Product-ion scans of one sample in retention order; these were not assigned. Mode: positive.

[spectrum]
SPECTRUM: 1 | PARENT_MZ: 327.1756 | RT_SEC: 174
# m/e	I %
103.055	26
107.071	28
122.035	21
123.084	10
127.087	9
133.066	38
135.082	13
137.061	69
145.062	22
151.076	15
157.065	13
163.074	58
163.133	100
164.081	19
165.072	16
166.087	9
175.084	10
177.090	13
184.127	9
203.109	16
219.094	10
245.099	11
248.119	8
263.102	18
267.162	14
269.079	8
270.091	11
285.279	22
286.283	14
295.133	33
296.140	12
297.145	13
301.134	13
312.130	16
325.174	9
325.202	18

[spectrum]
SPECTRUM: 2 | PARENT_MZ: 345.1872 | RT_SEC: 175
# m/e	I %
94.042	4
102.051	3
105.033	28
108.091	2
115.053	3
118.044	2
122.036	15
131.048	5
133.066	10
134.068	2
135.081	5
137.021	2
137.060	34
138.060	2
142.939	2
145.064	5
153.097	3
155.054	3
163.076	54
164.081	11
165.082	3
181.053	5
185.005	2
185.114	100
186.119	5
189.092	5
191.034	5
203.106	3
235.111	3
263.108	3
282.089	4
295.133	5
325.091	5
325.199	2
327.160	6
336.161	3

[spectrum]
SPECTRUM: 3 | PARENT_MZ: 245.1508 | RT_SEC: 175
# m/e	I %
97.103	27
101.097	7
107.087	7
125.096	100
126.098	14
128.018	7
129.024	8
144.085	7
153.092	15
155.109	7
157.051	7
158.992	10
165.959	7
171.102	76
172.102	8
175.059	12
183.103	7
185.109	18
188.065	8
189.111	37
190.119	13
191.106	7
193.075	8
197.056	8
198.068	7
209.117	14
210.073	8
214.085	7
215.102	7
219.092	15
226.150	11
227.127	53
228.135	12
229.196	7
231.079	7
233.075	7

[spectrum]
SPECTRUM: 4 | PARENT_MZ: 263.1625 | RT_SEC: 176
# m/e	I %
97.102	6
105.031	7
107.086	5
109.102	5
111.081	5
115.053	7
121.100	6
125.097	45
135.083	11
143.065	6
143.106	12
153.091	14
155.069	5
167.104	6
167.147	6
171.101	25
172.109	11
174.000	9
175.087	6
182.107	6
186.107	6
189.112	43
191.143	6
198.953	5
209.154	25
210.156	20
223.097	5
227.127	100
227.163	7
228.135	17
229.127	6
234.129	6
235.059	8
245.138	70
246.141	18
247.012	5

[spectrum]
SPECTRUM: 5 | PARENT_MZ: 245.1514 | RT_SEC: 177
# m/e	I %
97.103	14
104.073	8
105.037	17
107.086	18
109.101	11
110.105	9
115.052	10
125.096	100
126.097	14
130.051	9
133.102	8
135.078	11
143.107	14
149.095	7
150.106	8
153.090	28
171.102	73
172.103	16
173.133	9
175.063	14
179.000	7
179.105	7
181.123	19
185.118	7
189.112	71
190.117	14
191.143	8
192.023	8
198.193	18
199.001	7
201.076	8
209.123	8
218.127	10
222.777	10
227.127	37
228.136	17

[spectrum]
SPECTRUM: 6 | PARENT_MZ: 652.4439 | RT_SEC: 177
# m/e	I %
120.079	15
133.087	23
134.088	12
139.123	12
177.109	30
179.119	13
181.083	12
181.105	13
185.092	12
250.115	13
285.130	25
292.166	15
309.164	18
309.191	18
311.121	13
313.028	12
313.098	13
334.188	14
337.105	88
338.109	36
358.204	13
393.188	42
427.111	13
433.706	13
458.330	12
481.176	12
487.262	14
521.278	13
540.245	14
599.954	12
615.683	15
635.384	100
636.386	48
637.391	13
650.163	16
650.359	15

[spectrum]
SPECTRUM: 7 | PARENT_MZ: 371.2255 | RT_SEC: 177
# m/e	I %
91.052	15
105.068	23
107.049	8
107.085	24
115.051	12
120.092	8
121.063	9
122.072	8
133.101	58
135.081	17
135.118	7
136.078	7
137.097	58
143.072	7
145.049	10
147.112	12
149.132	13
153.026	8
173.131	12
191.141	100
192.146	16
203.066	8
209.154	49
210.156	31
211.162	11
217.118	8
242.099	9
265.138	7
288.206	8
304.112	7
337.171	8
348.173	7
351.219	8
358.099	8
369.227	9
369.295	8

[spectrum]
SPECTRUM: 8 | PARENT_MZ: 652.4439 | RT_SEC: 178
# m/e	I %
123.078	5
133.085	19
175.103	7
177.113	23
221.138	12
265.175	7
307.152	6
309.169	7
309.184	6
311.205	5
335.862	5
337.105	79
338.107	23
339.112	7
351.220	5
353.215	7
397.247	7
398.126	5
414.460	5
441.271	9
459.212	5
485.292	5
503.297	5
529.328	5
534.507	5
548.325	5
549.625	5
591.360	5
608.874	5
609.370	5
613.037	5
624.918	5
635.385	100
636.385	45
637.388	12
650.559	5

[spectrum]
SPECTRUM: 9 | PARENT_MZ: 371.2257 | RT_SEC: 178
# m/e	I %
93.069	8
105.070	16
115.054	7
116.059	7
117.072	8
121.100	12
122.107	11
125.102	7
133.102	100
134.105	20
135.080	8
135.115	9
137.096	61
138.103	10
149.133	18
150.136	8
178.126	7
186.124	7
187.036	7
191.142	67
192.144	11
209.080	11
209.153	49
210.158	8
211.163	9
233.117	7
237.146	7
245.069	8
255.076	11
284.690	7
302.097	8
322.373	7
337.168	7
339.189	8
348.161	11
369.224	23

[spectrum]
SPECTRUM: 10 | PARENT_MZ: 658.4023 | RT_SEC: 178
# m/e	I %
129.102	88
149.094	50
158.174	44
167.073	52
184.143	42
195.105	54
205.114	44
213.091	42
264.174	46
269.086	46
273.119	42
310.091	60
311.201	48
345.131	56
353.254	44
357.204	42
401.161	42
429.003	42
468.151	48
468.310	42
474.133	52
481.177	46
495.185	48
523.064	46
545.136	42
585.722	52
615.368	46
618.093	56
623.324	56
639.299	46
640.839	44
651.578	42
654.668	46
655.421	70
656.356	86
656.676	100

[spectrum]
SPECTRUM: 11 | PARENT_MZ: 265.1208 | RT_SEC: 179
# m/e	I %
102.047	9
115.053	29
116.063	5
117.070	7
127.054	7
128.062	10
131.049	9
132.056	7
143.103	5
144.059	7
145.066	15
146.068	9
147.049	5
155.060	5
156.054	6
160.048	4
167.064	6
172.991	5
173.060	73
174.065	8
175.042	4
190.064	29
190.099	5
191.105	5
193.088	5
203.071	18
205.086	100
206.089	20
209.118	14
217.085	46
218.087	9
223.099	9
231.140	5
235.101	17
249.149	9
263.125	9

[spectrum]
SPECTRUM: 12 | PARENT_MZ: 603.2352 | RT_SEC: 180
# m/e	I %
109.069	18
122.074	20
143.125	20
144.059	18
167.072	36
197.082	23
217.082	21
218.089	17
227.057	60
231.085	18
235.097	55
236.095	23
245.068	29
263.080	33
265.108	65
265.143	21
266.114	52
291.120	28
319.114	25
330.111	22
331.120	28
357.125	18
401.164	24
415.163	100
416.176	35
433.176	21
508.170	18
510.166	33
571.328	19
574.731	21
600.148	18
600.189	41
600.308	37
601.201	33
601.311	39
601.682	20

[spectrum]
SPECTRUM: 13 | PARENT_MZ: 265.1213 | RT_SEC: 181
# m/e	I %
102.046	6
115.056	30
116.059	8
117.070	9
119.051	6
127.057	7
128.061	6
139.074	7
141.089	5
145.064	15
146.063	5
147.040	13
148.042	6
151.150	4
155.064	5
156.056	5
167.070	5
173.059	60
174.064	6
187.074	11
190.064	38
191.068	11
191.103	8
203.073	14
205.085	100
206.090	11
209.117	20
215.063	6
217.087	53
218.088	5
223.096	5
235.094	8
249.148	8
249.190	4
253.149	4
263.128	6

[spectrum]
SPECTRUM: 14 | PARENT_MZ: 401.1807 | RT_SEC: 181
# m/e	I %
96.048	7
105.036	6
123.042	9
134.070	7
135.080	6
167.071	23
181.090	9
189.090	8
196.100	6
211.093	100
212.097	17
213.070	8
215.125	6
216.018	7
217.087	28
221.029	6
226.082	7
245.072	11
247.092	10
258.111	6
263.075	11
266.077	7
291.099	10
307.087	6
311.117	7
319.097	8
330.114	8
331.117	12
339.132	9
352.122	7
383.149	12
384.154	7
398.187	7
399.186	7
399.324	8
401.179	15

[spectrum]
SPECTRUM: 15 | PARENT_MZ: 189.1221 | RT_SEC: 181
# m/e	I %
91.053	4
95.088	5
97.101	39
107.084	23
108.093	5
125.096	100
126.102	4
135.081	14
137.098	7
143.106	10
147.117	6
153.091	9
154.075	6
157.101	5
165.107	5
168.126	6
171.102	33
172.104	6
185.113	6

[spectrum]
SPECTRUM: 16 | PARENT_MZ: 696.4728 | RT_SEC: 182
# m/e	I %
133.084	10
139.074	6
143.072	6
157.892	6
175.095	6
177.112	12
181.110	6
182.040	7
193.082	7
221.138	10
227.072	6
245.066	7
245.122	6
247.074	8
260.082	6
265.155	8
309.174	6
318.067	7
332.152	6
345.088	6
367.208	6
381.094	6
397.247	7
409.186	6
414.747	6
415.179	7
443.277	6
461.814	6
511.210	8
600.704	13
610.592	7
635.372	8
679.414	100
680.415	31
681.407	7
682.417	7

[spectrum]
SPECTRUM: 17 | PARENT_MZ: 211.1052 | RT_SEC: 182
# m/e	I %
91.069	17
92.038	17
99.044	21
105.033	19
105.071	17
106.040	17
107.084	17
109.100	36
117.033	18
121.098	22
123.040	17
125.982	17
133.102	27
135.119	37
137.044	19
137.099	36
147.079	18
149.061	100
149.133	18
150.062	20
151.108	18
153.129	20
167.070	20
171.103	18
175.147	20
179.090	21
181.088	19
183.146	20
191.074	19
192.095	26
192.933	18
193.159	45
195.119	19
209.080	21
209.117	31
209.164	22

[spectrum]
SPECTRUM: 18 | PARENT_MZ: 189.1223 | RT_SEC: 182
# m/e	I %
97.101	27
98.104	5
99.080	4
107.086	13
108.089	4
111.081	8
113.863	4
115.071	4
121.102	4
123.038	4
124.074	5
125.096	100
126.099	13
128.954	4
128.992	4
131.082	3
132.061	3
133.066	3
135.080	7
143.105	12
144.108	4
149.128	4
153.092	11
154.090	4
165.023	4
166.067	3
167.982	5
171.033	4
171.101	53
172.105	9
174.057	4
181.948	4
186.050	4
187.120	3

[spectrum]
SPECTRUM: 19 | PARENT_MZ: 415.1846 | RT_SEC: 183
# m/e	I %
103.073	22
109.102	22
116.062	22
119.087	36
123.047	22
123.115	24
128.061	23
133.083	38
145.067	25
155.060	27
156.034	24
163.048	27
167.068	24
171.033	60
183.093	23
189.043	41
190.061	23
205.090	30
209.048	42
211.091	43
227.060	92
228.067	26
235.111	26
245.041	24
245.069	79
263.078	100
317.118	28
322.651	23
340.127	23
341.206	23
350.207	26
389.151	28
395.136	42
399.248	24
400.215	24
413.264	24

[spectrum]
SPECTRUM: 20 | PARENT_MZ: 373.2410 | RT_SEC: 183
# m/e	I %
90.034	3
95.085	7
107.085	4
109.102	22
110.104	5
111.079	6
119.085	26
123.082	3
133.102	9
135.117	42
136.120	4
137.097	7
138.103	4
143.087	3
145.082	3
147.045	4
151.110	5
151.149	5
155.942	3
165.164	5
175.149	16
176.152	4
178.893	3
179.072	4
185.113	11
186.118	4
191.148	4
193.159	42
194.162	9
209.125	3
211.170	100
212.172	16
213.171	5
251.113	3
259.057	3
279.112	4

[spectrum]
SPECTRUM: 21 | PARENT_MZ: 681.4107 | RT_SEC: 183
# m/e	I %
129.102	13
143.117	8
186.127	11
197.162	7
201.127	9
204.133	11
228.128	6
285.159	9
303.201	8
305.137	8
307.148	29
308.159	8
309.164	11
337.103	51
338.107	26
339.112	8
339.180	8
347.296	8
365.136	100
366.137	38
369.192	7
370.239	8
390.230	7
391.239	9
395.202	7
396.211	9
409.162	6
411.167	8
427.162	7
456.234	6
515.492	7
526.333	7
573.339	7
632.365	7
670.403	11
679.263	7

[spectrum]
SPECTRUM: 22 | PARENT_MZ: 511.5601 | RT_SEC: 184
# m/e	I %
143.118	100
171.113	55
177.052	20
186.122	30
199.069	36
201.126	35
204.133	44
234.074	25
265.142	29
268.161	29
270.184	24
283.143	22
299.206	34
303.199	26
308.147	26
340.155	21
342.235	22
357.688	21
373.175	20
383.201	22
390.231	34
400.239	20
405.214	21
413.256	20
438.720	20
445.112	24
470.930	20
471.253	30
483.044	21
493.266	20
509.261	35
509.301	35

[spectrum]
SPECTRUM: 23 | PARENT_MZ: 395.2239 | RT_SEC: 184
# m/e	I %
99.044	50
109.098	42
130.044	42
133.089	44
134.070	52
135.092	46
151.036	58
165.074	42
165.092	58
177.116	48
195.068	44
195.121	46
200.194	44
209.044	42
229.145	42
250.990	42
260.098	54
263.086	52
271.059	56
275.939	44
285.156	58
300.210	46
307.219	50
319.097	63
324.020	50
331.120	52
332.191	46
341.169	42
375.114	44
377.166	85
378.170	50
378.316	46
388.732	44
391.186	48
392.729	44
393.187	100

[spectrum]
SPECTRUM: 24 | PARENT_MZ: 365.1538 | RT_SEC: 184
# m/e	I %
96.081	64
97.070	94
102.069	79
119.085	85
127.078	61
133.063	64
133.096	70
137.065	73
151.038	79
151.074	61
159.083	61
163.080	70
181.048	70
185.113	61
194.098	58
199.054	70
203.111	73
206.128	79
207.793	70
223.017	58
224.048	91
249.163	67
249.185	61
254.086	70
268.160	73
285.119	61
291.160	79
303.166	67
303.190	100
307.152	61
309.170	64
314.112	73
327.260	85
328.163	64
338.121	82
363.249	64

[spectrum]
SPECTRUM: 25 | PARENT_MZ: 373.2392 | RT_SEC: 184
# m/e	I %
107.087	5
109.102	13
119.085	13
121.100	7
124.079	5
133.085	30
135.116	21
137.097	10
138.097	5
144.076	11
145.047	6
149.127	6
153.055	5
155.102	8
175.146	18
176.155	8
177.111	12
179.075	8
181.123	5
186.085	4
188.099	5
191.144	6
193.159	35
194.160	6
199.101	4
209.157	6
210.153	5
211.170	100
212.172	17
213.172	6
217.103	7
221.078	6
243.154	5
337.167	6
362.218	4
371.170	5

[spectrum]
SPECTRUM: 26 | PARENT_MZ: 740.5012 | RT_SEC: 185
# m/e	I %
95.049	30
104.120	18
109.097	20
117.091	19
150.069	18
170.070	16
186.129	16
201.126	18
223.130	15
227.103	16
228.072	20
232.074	15
252.078	16
320.177	16
330.118	17
372.124	18
429.144	18
433.254	28
437.265	16
485.131	18
487.911	17
503.751	16
512.187	18
525.079	17
552.971	19
555.105	16
570.690	16
583.164	21
601.859	16
615.179	19
627.226	16
635.524	16
676.145	18
723.439	100
724.452	30
738.728	18

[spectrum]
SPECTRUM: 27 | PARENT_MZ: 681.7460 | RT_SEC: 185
# m/e	I %
143.115	4
152.112	4
171.114	4
177.002	4
191.098	5
211.070	4
267.083	4
294.143	5
337.105	59
337.200	5
338.106	18
343.096	5
343.122	4
352.100	4
365.137	100
365.195	5
366.137	25
367.145	9
368.140	4
378.757	5
395.206	5
401.126	5
462.288	4
512.198	4
535.279	5
540.868	4
571.189	4
585.692	4
599.549	5
612.322	4
618.226	5
621.330	5
631.705	4
636.727	5
676.341	4
679.121	5

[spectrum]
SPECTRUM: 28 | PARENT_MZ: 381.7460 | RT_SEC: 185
# m/e	I %
133.085	12
134.090	9
162.061	10
166.087	16
177.111	27
188.102	21
189.051	9
210.118	17
211.091	9
219.120	9
232.133	15
240.113	19
243.152	16
254.137	16
265.100	10
265.163	9
276.154	15
313.224	9
318.209	10
329.692	11
357.090	9
359.118	9
359.175	9
362.221	27
362.724	14
363.229	10
370.735	38
371.235	43
371.733	9
372.242	11
373.215	100
373.717	34
374.225	12
379.214	10
379.756	9
380.212	15

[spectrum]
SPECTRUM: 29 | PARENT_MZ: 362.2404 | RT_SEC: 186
# m/e	I %
89.062	7
93.959	7
102.069	8
105.033	32
111.069	8
124.079	8
133.085	37
142.979	7
149.019	7
155.098	9
163.075	100
164.080	19
177.113	18
178.117	8
187.126	7
195.123	10
199.125	17
201.126	8
221.143	17
225.046	7
237.107	7
243.151	20
247.130	7
251.150	8
265.172	9
268.101	7
311.959	7
337.109	8
340.707	8
341.948	7
343.153	13
344.157	9
345.152	10
351.671	10
360.202	9
360.703	7

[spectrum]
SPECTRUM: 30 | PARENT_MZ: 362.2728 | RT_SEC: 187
# m/e	I %
99.078	8
105.034	54
106.039	8
122.096	8
125.099	8
145.063	7
147.079	9
149.130	8
159.083	8
161.060	7
163.077	100
164.080	22
165.083	7
165.134	8
166.133	8
179.071	7
191.181	8
193.088	7
196.142	9
203.060	8
215.174	10
221.076	9
242.087	8
251.202	18
252.207	7
257.064	7
259.118	8
260.198	7
267.194	7
268.108	11
269.210	11
280.233	7
308.215	12
319.178	8
326.237	16
333.129	10

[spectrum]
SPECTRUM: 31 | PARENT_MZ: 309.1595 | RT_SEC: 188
# m/e	I %
105.069	7
110.072	6
123.126	5
133.103	7
136.071	5
136.115	6
143.094	6
153.095	7
165.130	6
175.996	6
177.121	5
179.109	6
181.126	5
189.105	5
193.052	5
194.134	5
195.138	8
198.087	5
203.108	6
205.122	6
211.076	6
223.133	6
229.169	8
235.000	7
236.098	7
240.163	7
267.158	6
271.121	6
273.119	8
273.188	12
275.194	5
291.134	100
291.196	6
292.138	16
293.134	8
307.150	55

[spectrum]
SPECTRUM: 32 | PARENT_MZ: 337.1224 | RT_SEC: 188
# m/e	I %
95.022	19
103.057	19
111.045	23
128.061	20
139.037	21
159.071	19
161.121	18
165.097	17
167.145	16
184.016	18
190.793	21
192.111	16
193.124	14
201.090	17
203.068	16
216.978	17
220.105	21
225.142	16
239.083	16
264.070	19
264.109	16
265.160	20
274.082	17
283.159	37
284.167	17
288.197	23
290.154	16
301.170	28
303.166	17
316.983	17
317.151	19
319.124	22
325.098	17
335.111	17
335.185	100

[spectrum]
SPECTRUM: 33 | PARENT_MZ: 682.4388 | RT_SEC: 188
# m/e	I %
103.023	11
120.081	11
130.105	7
143.120	6
147.050	7
179.042	8
200.093	7
280.076	7
291.160	6
301.113	6
314.094	6
315.163	10
325.999	7
337.105	38
338.109	15
339.109	9
341.139	8
353.175	6
361.024	7
363.135	6
365.136	100
365.199	9
366.140	21
372.715	6
440.085	7
465.149	7
537.711	7
559.979	7
623.681	7
624.818	9
629.357	19
646.113	7
652.050	7
660.096	9
662.192	8
680.368	8

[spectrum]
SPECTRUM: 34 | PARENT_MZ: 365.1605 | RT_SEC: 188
# m/e	I %
91.054	36
105.071	36
107.051	31
129.073	30
135.050	42
135.080	31
138.974	36
149.057	28
161.101	34
165.059	36
173.054	30
173.078	28
204.038	30
207.100	31
208.108	31
213.106	36
219.103	34
220.123	36
229.061	37
231.121	28
232.083	30
237.086	34
248.142	100
251.188	40
252.078	37
269.148	37
289.071	30
289.172	31
305.163	31
321.067	45
328.178	37
338.110	30
345.188	78
356.655	33
363.199	51
363.252	40

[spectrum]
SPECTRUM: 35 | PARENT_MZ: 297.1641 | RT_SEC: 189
# m/e	I %
103.059	8
105.035	9
105.070	23
107.048	68
108.050	7
111.004	7
111.044	7
112.081	7
118.086	8
123.081	7
123.124	8
133.065	100
133.098	8
134.069	30
139.077	7
165.057	11
167.070	7
169.024	7
177.090	13
183.117	7
190.124	7
191.108	40
193.131	7
195.074	7
200.138	8
211.090	7
225.124	7
233.117	7
257.249	19
258.252	8
265.118	8
266.064	7
267.080	8
279.139	11
280.167	8
282.191	7

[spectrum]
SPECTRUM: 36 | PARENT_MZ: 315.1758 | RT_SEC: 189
# m/e	I %
91.054	4
99.042	3
103.053	6
105.034	31
105.070	14
106.038	4
107.049	100
108.053	9
115.054	5
119.086	3
123.047	4
123.122	4
133.065	80
134.068	9
139.065	4
147.079	3
147.120	4
149.059	53
150.063	8
163.034	4
165.089	3
177.089	7
185.046	3
185.092	5
191.108	11
192.112	4
195.116	4
201.008	3
216.085	4
217.077	3
235.137	4
269.033	4
280.141	4
281.101	4
297.144	5
315.173	3

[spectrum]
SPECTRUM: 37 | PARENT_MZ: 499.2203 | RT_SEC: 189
# m/e	I %
84.039	49
122.034	70
129.109	58
133.084	51
141.025	49
141.112	49
151.041	54
159.108	56
163.117	60
165.090	49
167.068	56
177.108	86
181.038	58
191.134	51
193.086	93
197.120	56
199.062	51
203.040	54
206.020	49
217.995	60
225.061	58
299.146	51
325.091	58
331.145	51
337.103	100
348.101	51
369.119	63
402.154	51
405.142	49
415.172	51
447.204	49
465.264	79
481.171	60
496.182	100
496.697	56
497.175	93

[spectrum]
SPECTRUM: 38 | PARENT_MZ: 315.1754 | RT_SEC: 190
# m/e	I %
91.052	6
103.056	6
105.033	27
105.070	6
107.049	96
108.051	7
111.042	7
116.060	7
121.059	7
123.051	8
131.053	8
133.065	43
145.100	7
149.059	100
150.062	15
151.072	8
151.118	6
156.108	7
173.123	7
177.090	11
178.952	7
184.081	8
189.089	7
191.148	7
192.092	9
197.115	8
202.075	9
202.157	7
213.088	7
263.124	7
295.127	10
295.156	7
298.108	7
298.215	7
313.080	7
313.126	9

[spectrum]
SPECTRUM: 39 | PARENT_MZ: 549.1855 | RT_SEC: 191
# m/e	I %
109.027	6
115.964	5
128.039	6
171.111	7
175.037	7
177.993	5
181.050	30
183.055	10
186.126	6
188.071	5
206.057	5
233.075	16
237.003	5
264.077	5
267.116	6
283.149	6
335.159	6
337.104	100
337.178	6
337.233	6
338.111	28
339.111	9
340.105	6
346.090	6
373.179	6
387.870	8
441.132	6
442.119	6
443.269	6
447.162	7
448.201	6
464.154	6
513.170	6
531.325	6
545.317	6
546.163	7

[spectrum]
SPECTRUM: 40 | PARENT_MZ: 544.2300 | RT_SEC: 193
# m/e	I %
125.057	6
127.035	8
133.084	4
138.029	6
153.057	19
154.062	8
155.078	4
160.995	4
163.075	4
181.050	100
182.053	11
183.054	4
185.081	25
186.085	8
199.062	15
200.067	4
227.100	4
233.080	9
241.068	4
269.154	5
274.105	4
280.126	4
325.095	13
326.098	4
333.125	5
333.176	4
337.105	61
338.110	9
343.101	36
344.108	7
347.044	4
438.147	4
485.941	4
498.495	7
516.969	5
542.335	4

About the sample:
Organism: Homo sapiens
Mass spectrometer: maXis
Sample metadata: material: skin swab
Project: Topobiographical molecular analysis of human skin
